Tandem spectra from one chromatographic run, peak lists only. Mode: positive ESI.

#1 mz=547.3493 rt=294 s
mz = np.array([545.345,359.239,125.098,387.241,369.222,189.116,171.101,245.140,529.339,193.122,246.134,429.191,227.127,391.202])
ab = np.array([100,52,44,42,40,40,39,31,31,31,28,27,26,26])

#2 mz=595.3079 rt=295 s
mz = np.array([593.321,595.312,249.154,209.082,377.200,575.344,245.177,277.114,407.232,255.118,265.138,267.161,305.155,468.235])
ab = np.array([100,69,54,51,48,32,30,29,28,24,23,22,22,22])

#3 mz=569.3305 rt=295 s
mz = np.array([569.331,409.221,567.353,381.225,171.109,566.377,410.227,183.099,185.133,245.141,251.131,221.114,291.219,266.103])
ab = np.array([100,50,40,27,26,25,22,21,20,20,19,17,17,16])

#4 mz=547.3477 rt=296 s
mz = np.array([545.337,171.099,529.340,125.092,545.259,217.144,245.144,191.100,387.231,193.097,281.127,249.147,293.176,227.127])
ab = np.array([100,61,40,39,31,30,30,28,27,26,26,25,24,24])

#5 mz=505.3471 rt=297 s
mz = np.array([503.299,505.344,487.342,445.264,165.093,133.106,110.071,349.194,299.189,173.902,488.339,365.224,244.021,214.112])
ab = np.array([100,72,39,23,23,21,17,17,16,13,13,13,12,12])

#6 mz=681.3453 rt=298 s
mz = np.array([681.344,493.237,184.070,679.419,679.457,679.334,211.095,171.100,475.231,151.113,199.142,678.393,97.094,111.045])
ab = np.array([100,19,17,15,15,14,12,10,9,9,9,8,8,8])

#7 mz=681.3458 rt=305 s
mz = np.array([681.347,184.075,267.120,679.449,493.242,227.127,679.398,437.209,455.226,305.131,438.209,163.108,125.095,495.251])
ab = np.array([100,51,41,28,26,25,20,19,15,15,15,13,12,12])

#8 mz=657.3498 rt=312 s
mz = np.array([227.128,125.096,171.104,165.091,149.098,245.137,469.235,331.184,397.223,163.113,317.205,655.338,367.193,305.180])
ab = np.array([100,60,58,35,33,33,33,32,28,25,25,25,24,23])

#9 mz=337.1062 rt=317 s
mz = np.array([337.105,160.992,147.981,277.121,165.025,105.032,45.993,209.163,253.213,335.185,157.892,108.088,135.118,129.072])
ab = np.array([100,21,17,13,13,12,12,12,12,12,12,11,11,11])

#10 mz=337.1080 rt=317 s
mz = np.array([337.105,160.989,179.001,106.034,149.061,211.059,76.101,156.071,105.036,161.996,183.029,163.152,249.060,335.191])
ab = np.array([100,19,17,14,14,12,10,7,7,7,7,7,7,7])

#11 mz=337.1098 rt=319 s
mz = np.array([337.106,105.033,165.989,119.082,248.941,269.243,213.150,250.094,149.062,197.007,147.988,150.068,179.005,303.192])
ab = np.array([100,21,9,8,8,8,7,7,7,7,7,7,7,6])

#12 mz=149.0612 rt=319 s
mz = np.array([105.033,149.060,106.039,91.966,67.931,133.076,132.984,102.093,105.109])
ab = np.array([100,29,14,7,7,5,4,3,3])

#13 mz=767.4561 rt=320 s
mz = np.array([767.454,579.355,211.092,353.229,437.214,580.367,227.128,765.452,171.101,438.215,337.104,181.127,97.102,155.106])
ab = np.array([100,19,14,11,10,9,7,6,5,5,5,4,4,4])

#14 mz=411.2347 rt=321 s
mz = np.array([411.235,241.786,153.054,250.140,209.104,209.153,139.039,205.891,265.179,345.225,129.073,210.127,375.196,186.057])
ab = np.array([100,15,15,13,13,13,12,12,12,12,12,12,12,11])

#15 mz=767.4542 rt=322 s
mz = np.array([767.453,579.344,353.227,227.128,438.220,765.434,437.215,580.361,354.240,211.092,765.428,764.441,133.101,231.106])
ab = np.array([100,17,15,12,10,9,8,7,6,6,6,6,5,5])

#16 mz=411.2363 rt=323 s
mz = np.array([411.235,119.085,183.105,107.914,107.015,365.260,155.029,171.112,211.100,165.088,123.079,198.083,133.050,137.060])
ab = np.array([100,23,18,17,17,17,17,16,16,15,15,15,15,15])

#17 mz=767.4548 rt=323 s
mz = np.array([767.454,579.347,765.430,227.127,353.226,580.364,125.097,577.296,437.219,381.193,349.202,251.120,151.111,525.320])
ab = np.array([100,35,33,33,24,22,19,18,17,17,17,17,15,15])

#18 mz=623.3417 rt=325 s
mz = np.array([623.343,171.104,621.394,620.382,435.234,283.159,209.114,227.133,251.129,155.107,437.215,203.107,219.132,393.228])
ab = np.array([100,35,26,24,22,20,20,20,17,15,15,15,13,13])

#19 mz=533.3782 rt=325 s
mz = np.array([533.380,531.368,407.197,415.286,191.103,431.241,107.082,530.364,319.157,169.104,184.091,207.083,249.137,181.092])
ab = np.array([100,51,8,7,7,7,6,6,6,6,5,5,5,5])

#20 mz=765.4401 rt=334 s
mz = np.array([765.440,763.430,437.213,577.331,351.218,211.100,579.359,459.254,761.469,561.347,151.106,229.130,421.213,353.236])
ab = np.array([100,39,27,27,25,21,16,14,14,14,14,14,14,13])

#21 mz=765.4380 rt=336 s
mz = np.array([765.433,211.097,763.426,437.211,227.127,351.210,579.353,191.104,435.256,353.234,578.347,193.121,281.127,407.204])
ab = np.array([100,25,20,20,16,16,13,12,12,12,11,11,10,10])

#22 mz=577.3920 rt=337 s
mz = np.array([577.391,575.323,275.121,277.150,309.167,321.172,291.192,361.205,249.150,133.099,417.253,360.220,379.215,233.069])
ab = np.array([100,90,40,39,39,37,34,34,33,28,28,27,26,26])

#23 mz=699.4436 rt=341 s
mz = np.array([699.443,697.441,511.339,512.346,125.097,107.087,190.098,696.417,447.233,121.100,263.220,211.101,227.127,509.334])
ab = np.array([100,11,9,6,4,4,4,4,4,4,4,4,4,4])

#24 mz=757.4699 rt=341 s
mz = np.array([757.468,365.137,755.481,459.249,486.256,135.078,485.332,161.101,513.321,169.121,415.201,227.128,418.269,107.087])
ab = np.array([100,48,47,30,25,23,22,21,21,20,20,19,19,18])

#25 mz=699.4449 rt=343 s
mz = np.array([699.444,365.135,511.348,191.104,697.420,357.203,165.129,361.230,361.196,292.155,163.077,145.106,358.207,389.266])
ab = np.array([100,19,12,12,11,11,10,10,9,9,8,8,8,8])

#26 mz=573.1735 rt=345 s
mz = np.array([573.173,381.095,571.392,571.346,559.334,149.133,181.122,373.239,291.200,335.189,570.375,165.086,275.153,301.826])
ab = np.array([100,12,11,7,7,7,6,6,6,6,6,6,6,6])

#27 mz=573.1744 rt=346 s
mz = np.array([573.173,571.393,149.057,385.243,451.137,233.079,571.343,119.090,145.103,127.109,386.240,291.197,261.141,559.330])
ab = np.array([100,16,11,10,9,9,9,8,8,8,7,7,7,6])

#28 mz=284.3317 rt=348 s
mz = np.array([284.331,161.074,113.045,154.856,169.117,132.996,105.072,225.070,226.161,133.094,105.027,107.086,219.220,221.085])
ab = np.array([100,14,12,11,11,10,10,10,9,9,9,9,9,8])

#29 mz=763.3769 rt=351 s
mz = np.array([421.232,321.142,422.233,146.981,365.134,221.055,423.265,322.139,422.287,209.121,227.130,437.211,761.466,203.041])
ab = np.array([100,23,18,17,16,9,7,4,3,3,3,2,2,2])

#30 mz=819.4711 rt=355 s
mz = np.array([819.473,477.274,817.518,227.127,817.481,816.525,123.082,319.195,184.073,366.150,405.135,313.274,475.223,564.241])
ab = np.array([100,32,26,22,21,20,20,19,18,18,17,16,16,15])

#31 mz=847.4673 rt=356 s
mz = np.array([847.467,591.224,347.095,685.411,659.358,592.224,429.173,497.307,845.484,405.130,686.409,127.038,660.364,498.316])
ab = np.array([100,19,12,12,12,12,10,8,5,5,5,4,4,3])

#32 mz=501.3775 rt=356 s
mz = np.array([227.130,313.271,245.135,125.094,171.101,314.285,108.094,499.318,163.114,135.121,217.128,119.086,158.089,273.182])
ab = np.array([100,99,97,69,63,63,44,39,38,34,34,33,33,32])

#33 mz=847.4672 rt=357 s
mz = np.array([847.464,591.228,429.176,592.216,365.134,685.418,660.379,184.076,405.137,845.555,135.088,347.094,209.114,497.306])
ab = np.array([100,24,16,11,11,10,10,9,8,7,6,6,6,6])

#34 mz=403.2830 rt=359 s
mz = np.array([403.282,111.048,385.279,155.034,279.124,71.021,143.089,182.191,141.157,207.117,207.146,99.082,160.078,401.221])
ab = np.array([100,15,11,10,10,9,9,8,8,8,8,8,8,8])

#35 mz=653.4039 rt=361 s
mz = np.array([653.404,184.073,651.410,650.407,465.309,267.172,182.076,273.186,191.101,107.088,124.998,449.269,383.234,462.305])
ab = np.array([100,57,42,17,12,11,10,9,9,9,9,9,9,9])

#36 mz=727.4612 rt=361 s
mz = np.array([727.459,725.448,227.125,199.095,119.087,184.074,185.076,387.242,708.426,449.296,107.087,263.132,705.464,724.464])
ab = np.array([100,20,12,11,10,8,7,7,7,7,6,6,6,6])

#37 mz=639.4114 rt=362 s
mz = np.array([184.073,639.406,365.134,124.999,553.305,185.078,186.070,365.185,199.096,637.360,359.215,243.112,287.151,95.085])
ab = np.array([100,99,33,8,8,6,5,5,4,4,4,4,4,4])

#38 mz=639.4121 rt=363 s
mz = np.array([184.073,639.407,365.136,124.999,553.299,185.077,287.162,107.086,366.141,111.043,193.116,161.130,187.114,109.097])
ab = np.array([100,67,21,9,7,7,7,6,5,5,5,4,4,4])

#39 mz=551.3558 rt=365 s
mz = np.array([551.355,548.367,287.146,465.246,339.242,171.060,127.036,519.326,211.096,549.352,303.145,156.075,199.096,157.108])
ab = np.array([100,8,8,6,5,5,5,4,4,4,4,4,4,4])

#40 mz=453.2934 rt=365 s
mz = np.array([453.294,451.302,143.082,180.077,293.206,451.219,409.334,228.091,326.180,155.103,297.183,424.765,167.105,149.093])
ab = np.array([100,10,8,6,6,5,5,5,5,4,4,4,4,4])

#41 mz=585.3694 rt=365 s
mz = np.array([585.369,583.355,319.227,529.303,301.150,353.686,522.267,471.306,434.720,257.116,569.350,262.991,163.119,377.194])
ab = np.array([100,11,7,4,4,4,4,4,4,3,3,3,3,3])

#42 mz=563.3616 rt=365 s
mz = np.array([563.357,561.341,267.158,265.143,560.375,165.093,319.225,133.099,207.097,447.263,375.740,261.185,349.206,365.140])
ab = np.array([100,13,6,4,4,3,3,3,3,3,3,3,3,3])

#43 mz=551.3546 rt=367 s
mz = np.array([551.352,339.250,549.380,549.343,548.359,519.339,465.244,267.113,519.837,193.157,364.216,145.099,98.971,156.077])
ab = np.array([100,27,16,14,14,11,10,9,9,9,8,8,8,7])

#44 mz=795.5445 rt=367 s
mz = np.array([795.541,184.072,793.450,227.130,793.580,793.465,793.523,241.152,135.115,564.324,137.137,331.187,451.302,791.468])
ab = np.array([100,8,4,4,3,3,3,3,3,2,2,2,2,2])

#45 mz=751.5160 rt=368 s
mz = np.array([751.516,749.429,184.073,409.214,749.532,242.157,748.433,227.124,119.090,191.115,733.420,437.205,177.128,439.284])
ab = np.array([100,5,2,2,2,2,2,2,2,2,1,1,1,1])

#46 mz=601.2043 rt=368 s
mz = np.array([601.205,381.092,233.080,479.164,382.093,105.033,261.109,480.169,599.355,599.425,319.186,163.078,487.290,95.091])
ab = np.array([100,33,32,22,8,7,7,6,6,5,4,4,4,4])

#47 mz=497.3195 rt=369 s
mz = np.array([497.319,480.380,495.330,479.370,488.341,453.332,171.100,293.220,303.223,284.146,379.725,494.339,155.097,291.158])
ab = np.array([100,3,3,3,2,2,2,2,1,1,1,1,1,1])

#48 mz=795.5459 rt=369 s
mz = np.array([795.545,793.459,249.150,792.481,793.509,454.298,375.226,227.122,369.204,495.278,619.379,447.290,725.848,392.876])
ab = np.array([100,4,3,3,2,2,2,2,2,2,2,2,2,2])

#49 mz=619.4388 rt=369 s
mz = np.array([619.439,617.409,590.907,616.418,585.882,501.315,319.230,303.153,616.453,128.063,400.221,117.938,321.217,417.306])
ab = np.array([100,7,5,4,4,3,3,3,3,3,3,3,2,2])

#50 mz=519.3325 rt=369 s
mz = np.array([519.332,517.379,516.370,311.252,321.233,245.139,227.122,281.170,499.307,503.346,119.084,275.202,419.266,123.125])
ab = np.array([100,38,19,6,6,5,5,4,4,4,4,4,4,3])

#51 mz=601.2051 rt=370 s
mz = np.array([601.205,233.080,381.093,479.167,234.079,382.099,599.353,480.168,365.140,105.032,421.265,191.103,465.329,599.403])
ab = np.array([100,36,32,23,6,6,6,4,4,4,3,3,3,3])

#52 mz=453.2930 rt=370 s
mz = np.array([453.294,451.302,450.282,105.066,190.157,399.315,283.185,451.267,155.102,169.057,437.310,146.100,433.231,177.113])
ab = np.array([100,3,3,3,2,2,2,2,2,2,2,2,2,2])

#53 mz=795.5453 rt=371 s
mz = np.array([795.547,793.446,184.074,125.097,281.195,115.063,573.305,337.219,497.329,793.513,570.243,149.134,209.128,792.466])
ab = np.array([100,3,2,2,2,2,2,1,1,1,1,1,1,1])

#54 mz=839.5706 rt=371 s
mz = np.array([839.569,191.103,227.130,461.306,837.511,184.077,274.136,837.452,477.242,342.210,553.252,627.407,836.506,291.143])
ab = np.array([100,1,1,1,1,1,1,1,1,1,1,1,1,1])

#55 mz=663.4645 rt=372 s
mz = np.array([663.465,184.073,661.405,146.102,605.425,193.125,211.093,229.159,125.099,371.240,317.221,293.169,173.132,479.257])
ab = np.array([100,4,2,2,2,1,1,1,1,1,1,1,1,1])

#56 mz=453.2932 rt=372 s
mz = np.array([453.294,451.295,413.222,163.148,296.217,177.116,229.103,433.254,191.098,62.090,102.065,112.081,148.121,322.227])
ab = np.array([100,6,4,4,4,4,4,4,3,3,3,3,3,3])

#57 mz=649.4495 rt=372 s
mz = np.array([649.447,647.412,184.076,227.124,233.190,645.401,333.165,204.143,646.405,349.153,509.320,123.119,537.943,135.123])
ab = np.array([100,26,13,10,10,10,10,9,9,8,8,7,7,7])

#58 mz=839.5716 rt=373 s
mz = np.array([839.571,184.075,837.494,413.189,837.572,693.448,567.332,836.554,537.301,488.319,471.354,221.111,177.140,365.134])
ab = np.array([100,5,4,4,2,2,2,2,2,2,2,2,2,2])

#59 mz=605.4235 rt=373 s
mz = np.array([605.424,323.110,603.384,339.263,379.246,319.213,321.233,347.239,307.225,295.243,305.155,603.454,602.416,279.163])
ab = np.array([100,7,6,6,6,6,6,5,5,5,5,5,5,5])

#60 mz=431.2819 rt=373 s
mz = np.array([431.279,429.313,145.101,428.369,393.336,124.038,429.381,111.119,274.149,153.095,157.102,135.117,404.737,67.948])
ab = np.array([100,12,8,6,5,5,5,5,5,5,5,4,4,4])

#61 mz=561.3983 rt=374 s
mz = np.array([561.398,559.332,363.214,559.373,193.121,547.365,328.793,322.110,147.078,194.090,267.125,559.285,559.633,125.098])
ab = np.array([100,5,4,3,3,3,3,2,2,2,2,2,2,2])

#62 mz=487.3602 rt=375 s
mz = np.array([487.362,485.347,485.303,319.228,185.148,251.161,111.048,149.052,295.278,109.053,157.106,109.105,147.113,55.920])
ab = np.array([100,4,3,3,3,3,3,3,3,3,3,2,2,2])

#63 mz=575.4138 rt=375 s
mz = np.array([575.414,573.380,573.336,233.081,517.375,303.164,183.132,541.853,573.428,308.219,337.241,343.256,278.214,465.316])
ab = np.array([100,2,2,2,1,1,1,1,1,1,1,1,1,1])

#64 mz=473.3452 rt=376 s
mz = np.array([473.345,471.284,264.183,399.060,271.987,471.349,414.308,109.072,263.172,173.143,183.013,384.736,74.109,96.094])
ab = np.array([100,2,2,2,2,1,1,1,1,1,1,1,1,1])

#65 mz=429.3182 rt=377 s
mz = np.array([429.319,251.088,427.294,365.180,156.983,201.201,165.160,199.058,347.287,321.710,285.031,149.141,211.064,233.078])
ab = np.array([100,3,2,2,1,1,1,1,1,1,1,1,1,1])

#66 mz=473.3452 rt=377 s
mz = np.array([473.344,121.097,471.312,333.195,444.836,453.315,223.158,158.925,229.169,327.219,117.072,227.127,149.092,211.119])
ab = np.array([100,9,8,7,7,6,6,6,6,6,5,5,5,5])

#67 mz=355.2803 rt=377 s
mz = np.array([355.284,181.111,353.263,91.052,105.066,209.047,99.062,139.081,199.117,130.056,161.960,168.194,176.012,221.102])
ab = np.array([100,15,15,13,10,10,10,10,10,9,9,9,9,9])

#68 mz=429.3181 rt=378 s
mz = np.array([429.319,205.093,245.231,175.137,145.107,169.101,198.133,234.084,371.048,105.068,125.095,135.044,143.089,173.127])
ab = np.array([100,5,5,5,5,5,5,5,4,4,4,4,4,4])

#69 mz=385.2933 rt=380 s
mz = np.array([385.294,324.323,173.128,123.081,252.183,109.929,186.941,270.180,277.048,315.224,107.050,109.068,157.109,90.099])
ab = np.array([100,9,9,7,7,7,7,7,7,7,6,6,6,6])

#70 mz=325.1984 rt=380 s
mz = np.array([325.203,105.036,281.261,149.069,135.040,191.036,241.085,66.077,93.066,102.949,203.136,221.088,269.136,307.160])
ab = np.array([100,13,13,11,11,11,11,10,9,9,9,9,8,8])

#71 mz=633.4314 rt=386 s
mz = np.array([633.433,631.414,513.299,317.173,153.089,419.244,321.164,630.408,175.150,432.807,465.242,189.165,201.018,91.054])
ab = np.array([100,26,15,14,13,13,12,12,9,9,9,9,9,9])

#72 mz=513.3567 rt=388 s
mz = np.array([147.116,513.351,159.118,511.330,135.118,185.130,161.130,177.128,311.251,121.099,145.101,193.121,160.121,235.104])
ab = np.array([100,97,66,65,56,54,53,51,51,49,44,44,42,41])

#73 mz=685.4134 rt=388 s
mz = np.array([685.417,683.436,429.176,415.237,227.128,149.133,682.460,125.098,681.423,615.429,475.334,481.342,495.344,523.360])
ab = np.array([100,39,25,24,24,21,21,19,17,16,16,15,15,15])

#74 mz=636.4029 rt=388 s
mz = np.array([636.404,633.331,633.435,634.352,313.270,317.166,634.436,325.199,121.097,355.285,633.854,247.174,317.201,109.104])
ab = np.array([100,34,30,16,14,13,13,10,8,8,8,8,8,8])

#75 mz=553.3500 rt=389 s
mz = np.array([551.344,553.345,388.242,399.261,311.250,161.134,276.201,551.394,53.031,193.044,109.103,245.136,171.100,163.081])
ab = np.array([100,40,35,33,32,31,29,29,28,28,27,27,26,25])

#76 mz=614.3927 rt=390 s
mz = np.array([614.394,187.114,611.396,365.140,612.401,107.091,363.258,317.171,331.186,301.145,423.332,287.167,487.323,439.350])
ab = np.array([100,10,9,8,8,8,8,8,7,7,7,7,6,6])

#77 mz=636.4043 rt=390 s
mz = np.array([633.432,636.413,634.428,318.179,317.173,451.341,634.341,289.260,449.311,365.188,633.332,321.235,339.244,347.261])
ab = np.array([100,51,43,34,30,28,28,25,25,24,23,23,23,22])

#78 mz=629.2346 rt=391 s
mz = np.array([629.234,261.110,409.127,267.159,507.201,317.174,388.246,410.131,187.149,262.109,313.207,253.162,119.090,592.389])
ab = np.array([100,68,32,24,22,19,14,13,12,11,10,9,9,9])

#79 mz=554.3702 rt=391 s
mz = np.array([554.370,551.341,552.335,177.129,308.142,552.402,133.087,163.086,539.452,239.035,263.114,537.371,255.159,539.351])
ab = np.array([100,21,12,6,6,5,4,4,4,4,3,3,3,3])

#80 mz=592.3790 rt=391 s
mz = np.array([592.380,589.395,590.391,552.331,551.332,387.208,355.277,333.246,295.229,121.901,309.729,589.319,135.118,106.075])
ab = np.array([100,19,15,13,13,6,5,5,5,4,4,4,4,4])

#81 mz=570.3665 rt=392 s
mz = np.array([570.368,567.388,568.340,568.302,568.397,157.088,553.435,321.224,235.147,311.259,276.151,456.305,336.751,170.981])
ab = np.array([100,8,7,6,6,5,4,4,4,4,4,4,4,3])

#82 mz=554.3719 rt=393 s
mz = np.array([554.374,551.353,552.340,551.392,302.208,537.369,267.163,535.410,245.148,365.308,191.137,133.100,227.132,309.295])
ab = np.array([100,9,9,8,7,7,5,4,4,4,4,4,4,4])

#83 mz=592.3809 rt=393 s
mz = np.array([311.256,592.378,589.368,551.330,553.356,312.281,590.376,267.174,317.166,548.360,295.218,275.173,573.360,307.155])
ab = np.array([100,85,58,45,38,34,30,28,27,25,24,21,20,19])

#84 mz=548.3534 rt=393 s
mz = np.array([548.354,545.344,546.350,335.214,545.405,246.145,245.138,431.265,225.105,329.203,392.331,224.098,263.173,261.163])
ab = np.array([100,14,10,6,4,4,3,3,3,3,3,3,3,2])

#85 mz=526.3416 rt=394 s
mz = np.array([526.340,523.346,387.256,121.101,524.354,177.087,523.837,191.176,259.161,319.187,135.117,163.109,337.280,175.074])
ab = np.array([100,4,4,3,3,3,3,3,3,2,2,2,2,2])

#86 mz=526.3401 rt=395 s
mz = np.array([526.340,523.357,161.129,229.136,387.248,163.071,524.361,209.117,355.225,363.227,247.021,219.231,448.337,422.387])
ab = np.array([100,4,4,4,3,3,3,3,3,3,3,3,3,3])

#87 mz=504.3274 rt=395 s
mz = np.array([504.327,233.114,501.367,293.213,213.164,502.361,333.184,221.152,407.225,502.321,501.314,369.238,226.857,50.896])
ab = np.array([100,10,8,8,5,5,4,4,4,4,3,3,3,3])

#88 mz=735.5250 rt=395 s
mz = np.array([735.520,733.458,437.216,227.128,732.490,732.440,733.399,249.113,171.104,447.299,549.377,718.444,377.157,216.080])
ab = np.array([100,16,14,12,11,10,9,9,9,8,8,8,7,7])

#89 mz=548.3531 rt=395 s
mz = np.array([548.352,546.348,545.343,545.412,307.185,524.314,235.127,277.181,460.366,471.336,203.110,532.364,121.101,293.213])
ab = np.array([100,79,57,21,19,19,18,16,16,14,13,13,13,13])

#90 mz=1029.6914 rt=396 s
mz = np.array([1029.687,1027.638,263.162,683.388,684.448,717.408,530.346,1027.694,699.354,1025.586,480.376,335.184,736.931,685.390])
ab = np.array([100,41,31,28,27,27,26,25,24,24,24,22,22,22])

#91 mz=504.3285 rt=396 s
mz = np.array([504.330,273.181,501.319,502.353,233.115,293.212,501.391,485.357,274.186,333.200,501.360,361.235,161.101,502.321])
ab = np.array([100,9,8,5,4,4,4,3,3,3,3,3,3,3])

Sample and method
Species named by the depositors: Homo sapiens
Acquired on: maXis
Preparation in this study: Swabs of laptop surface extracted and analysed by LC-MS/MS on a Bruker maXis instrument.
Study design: Swab samples were collected from a laptop surface and analysed by LC-MS/MS to profile surface chemistry.
Setting: laptop surface
Material: laptop surface swab
Study: laptop v3
